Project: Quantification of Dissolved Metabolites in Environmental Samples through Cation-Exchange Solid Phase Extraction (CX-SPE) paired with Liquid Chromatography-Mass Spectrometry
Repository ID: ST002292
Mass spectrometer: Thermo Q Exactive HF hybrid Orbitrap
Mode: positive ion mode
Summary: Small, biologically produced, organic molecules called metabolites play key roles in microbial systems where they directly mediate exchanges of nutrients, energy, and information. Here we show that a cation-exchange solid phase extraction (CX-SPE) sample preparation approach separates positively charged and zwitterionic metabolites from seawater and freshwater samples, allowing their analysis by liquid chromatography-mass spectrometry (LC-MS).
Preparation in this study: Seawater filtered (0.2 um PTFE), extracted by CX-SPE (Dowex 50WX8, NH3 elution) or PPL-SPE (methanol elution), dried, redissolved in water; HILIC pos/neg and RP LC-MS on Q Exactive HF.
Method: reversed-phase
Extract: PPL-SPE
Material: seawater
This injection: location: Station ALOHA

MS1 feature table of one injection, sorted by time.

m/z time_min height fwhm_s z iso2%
260.126 1.78 7.8e4 2 - -
396.129 1.78 7.3e4 14 - -
288.157 1.79 2.0e5 3 - -
173.081 1.79 1.6e5 8 - -
245.096 1.79 1.4e5 4 - -
188.092 1.79 1.1e5 3 - -
285.097 1.79 8.1e4 33 - -
234.113 1.79 6.4e4 3 - -
390.210 1.79 1.0e5 4 - -
287.113 1.79 7.7e4 7 - -
442.135 1.79 7.5e4 21 - -
271.129 1.79 6.8e4 3 - -
309.145 1.80 1.4e5 53 - -
299.113 1.80 8.1e4 46 - -
170.081 1.80 7.3e4 5 - -
324.144 1.80 7.2e4 6 - -
474.291 1.80 5.1e5 6 - -
141.091 1.80 3.2e5 7 - -
231.170 1.80 1.5e5 3 - -
279.087 1.80 1.4e5 4 - -
204.159 1.80 1.2e5 6 - -
197.081 1.80 9.6e4 5 - -
397.113 1.80 7.9e4 33 - -
95.086 1.81 2.6e5 15 - -
159.102 1.81 2.2e5 3 - -
176.128 1.81 1.7e5 3 - -
330.155 1.81 1.1e5 28 - -
223.144 1.81 6.8e4 6 - -
181.084 1.81 9.6e4 10 - -
354.176 1.81 8.5e4 3 - -
144.081 1.82 2.0e5 5 - -
475.295 1.82 9.9e4 7 - -
302.160 1.82 7.2e4 31 - -
245.150 1.82 2.7e5 3 - -
151.073 1.82 2.1e5 3 - -
214.254 1.82 6.4e4 3 - -
252.144 1.83 7.7e4 3 - -
312.144 1.83 7.0e4 35 - -
255.134 1.83 7.5e4 8 - -
357.212 1.84 4.3e5 3 1 -
402.270 1.84 3.9e5 3 1 -
257.100 1.84 9.9e4 6 - -
526.253 1.85 2.8e5 3 1 -
151.075 1.85 2.1e5 4 - -
171.065 1.85 9.0e4 6 - -
209.079 1.85 8.8e4 3 - -
344.171 1.85 7.6e4 39 - -
327.155 1.85 7.5e4 16 - -
187.097 1.85 6.7e4 9 - -
338.124 1.85 6.6e4 13 - -
531.209 1.85 6.4e4 2 - -
323.113 1.85 6.4e4 53 - -
97.065 1.85 5.3e5 8 - -
155.082 1.87 8.1e4 2 - -
402.176 1.87 7.8e4 75 - -
186.113 1.88 1.3e5 4 - -
223.097 1.88 8.7e4 2 - -
372.166 1.88 8.2e4 63 - -
257.150 1.88 7.1e4 3 - -
266.175 1.89 2.0e5 4 - -
140.071 1.89 8.5e4 5 - -
129.055 1.89 7.7e4 8 - -
335.124 1.89 6.5e4 8 - -
181.086 1.89 9.2e4 11 - -
150.128 1.89 6.9e4 3 - -
258.181 1.90 1.0e5 3 - -
145.086 1.90 2.5e5 3 - -
416.249 1.90 9.7e4 7 - -
208.097 1.90 8.4e4 5 - -
393.173 1.90 8.0e4 4 - -
116.107 1.91 3.3e5 4 - -
133.047 1.91 2.1e5 3 - -
224.059 1.91 1.5e5 4 - -
190.144 1.91 1.1e5 3 - -
121.539 1.91 1.0e5 4 - -
357.118 1.91 9.2e4 49 - -
138.055 1.91 8.8e4 6 - -
339.108 1.91 8.0e4 53 - -
388.218 1.91 3.9e5 3 1 34
266.102 1.91 7.5e4 7 - -
201.043 1.91 7.1e4 4 - -
223.096 1.92 9.9e4 2 - -
351.155 1.92 8.3e4 5 - -
113.096 1.92 8.1e4 6 - -
99.014 1.92 6.9e4 33 - -
179.068 1.92 4.0e5 3 - -
282.191 1.93 4.0e5 3 - -
93.070 1.93 1.8e5 4 - -
121.065 1.93 1.4e5 4 - -
191.082 1.93 8.9e4 3 - -
255.134 1.93 7.0e4 11 - -
130.544 1.94 6.8e4 4 - -
195.088 1.94 8.4e4 6 - -
181.086 1.94 8.1e4 6 - -
201.112 1.94 7.6e4 16 - -
223.108 1.94 7.5e4 6 - -
99.081 1.95 5.4e5 4 - -
142.052 1.95 9.3e4 8 - -
196.097 1.95 7.4e4 4 - -
183.102 1.96 2.5e5 9 - -
358.150 1.96 1.0e5 67 - -
242.102 1.96 9.0e4 5 - -
154.050 1.96 8.0e4 17 - -
439.215 1.96 7.6e4 5 - -
246.170 1.96 1.7e5 7 - -
202.107 1.96 1.1e5 4 - -
291.120 1.97 6.8e4 4 - -
434.260 1.97 4.2e5 9 1 -
414.234 1.97 8.0e4 4 - -
462.291 1.97 7.8e4 6 - -
421.205 1.98 1.1e5 10 - -
147.055 1.98 6.4e4 2 - -
213.925 1.98 9.1e4 10 - -
312.202 1.99 4.0e5 3 1 -
267.144 1.99 1.9e5 3 - -
272.233 1.99 1.2e5 3 - -
289.126 1.99 3.0e5 5 - -
223.097 1.99 9.4e4 6 - -
218.139 2.00 5.4e5 3 - -
144.081 2.00 1.9e5 6 - -
354.212 2.00 1.0e5 4 - -
237.000 2.00 7.7e4 102 - -
173.081 2.00 4.6e5 3 - -
195.063 2.00 4.5e5 3 - -
137.060 2.00 4.1e5 3 - -
109.065 2.00 2.5e5 5 - -
352.197 2.00 1.2e5 3 - -
249.157 2.00 1.2e5 3 - -
147.044 2.00 1.0e5 3 - -
152.071 2.00 7.2e4 5 - -
474.291 2.00 7.2e4 3 - -
123.081 2.01 2.3e5 6 - -
181.072 2.01 9.2e4 3 - -
159.102 2.02 6.8e4 5 - -
185.081 2.02 1.2e5 9 - -
110.522 2.02 1.0e5 3 - -
294.170 2.02 9.8e4 6 - -
211.095 2.02 7.6e4 21 - -
356.207 2.02 6.9e4 4 - -
548.328 2.02 6.9e4 8 - -
442.135 2.02 6.6e4 22 - -
307.978 2.03 1.9e5 3 - -
418.171 2.03 7.1e4 37 - -
231.083 2.03 7.1e4 2 - -
158.118 2.03 6.4e4 5 - -
230.139 2.04 9.6e4 14 - -
142.552 2.04 8.8e4 3 - -
167.034 2.04 6.8e4 3 - -
170.105 2.04 3.7e5 3 1 -
152.095 2.04 2.8e5 3 - -
154.060 2.04 2.2e5 3 - -
165.568 2.04 1.7e5 3 - -
139.092 2.04 1.3e5 3 - -
145.055 2.04 1.2e5 3 - -
455.297 2.04 1.1e5 3 - -
294.081 2.04 1.1e5 3 - -
123.097 2.04 1.0e5 3 - -
253.055 2.04 9.3e4 3 - -
213.278 2.04 8.8e4 28 - -
214.906 2.04 8.7e4 20 - -
132.075 2.04 7.9e4 3 - -
219.047 2.05 4.2e5 137 - -
166.086 2.05 1.2e5 4 - -
358.186 2.05 7.7e4 11 - -
328.176 2.05 6.4e4 3 - -
190.078 2.05 1.8e5 3 - -
172.133 2.05 8.3e4 4 - -
293.150 2.06 7.4e4 33 - -
298.176 2.06 1.6e5 3 - -
475.287 2.06 1.0e5 8 - -
235.108 2.06 7.5e4 3 - -
92.523 2.06 7.0e4 23 - -
160.031 2.06 6.9e4 9 - -
180.102 2.06 6.6e4 4 - -
232.154 2.07 3.8e5 9 1 -
320.186 2.07 8.0e4 12 - -
209.079 2.07 4.0e5 4 - -
99.014 2.07 8.2e4 11 - -
253.118 2.07 6.8e4 4 - -
184.540 2.08 1.3e5 108 - -
110.522 2.08 8.8e4 4 - -
142.052 2.08 8.6e4 3 - -
448.276 2.08 2.3e5 3 - -
266.102 2.08 1.9e5 4 - -
223.133 2.08 1.1e5 4 - -
458.260 2.08 1.1e5 6 - -
480.242 2.08 6.9e4 7 - -
281.102 2.08 6.5e4 6 - -
240.054 2.09 1.2e5 3 - -
174.185 2.09 8.8e4 4 - -
395.134 2.09 7.2e4 22 - -
221.128 2.09 7.2e4 6 - -
205.123 2.09 6.8e4 4 - -
288.144 2.09 6.7e4 9 - -
314.160 2.09 6.6e4 10 - -
249.990 2.09 7.0e4 3 - -
220.051 2.09 6.8e4 17 - -
183.078 2.10 2.0e5 4 - -
183.063 2.10 1.2e5 3 - -
141.044 2.10 1.1e5 3 - -
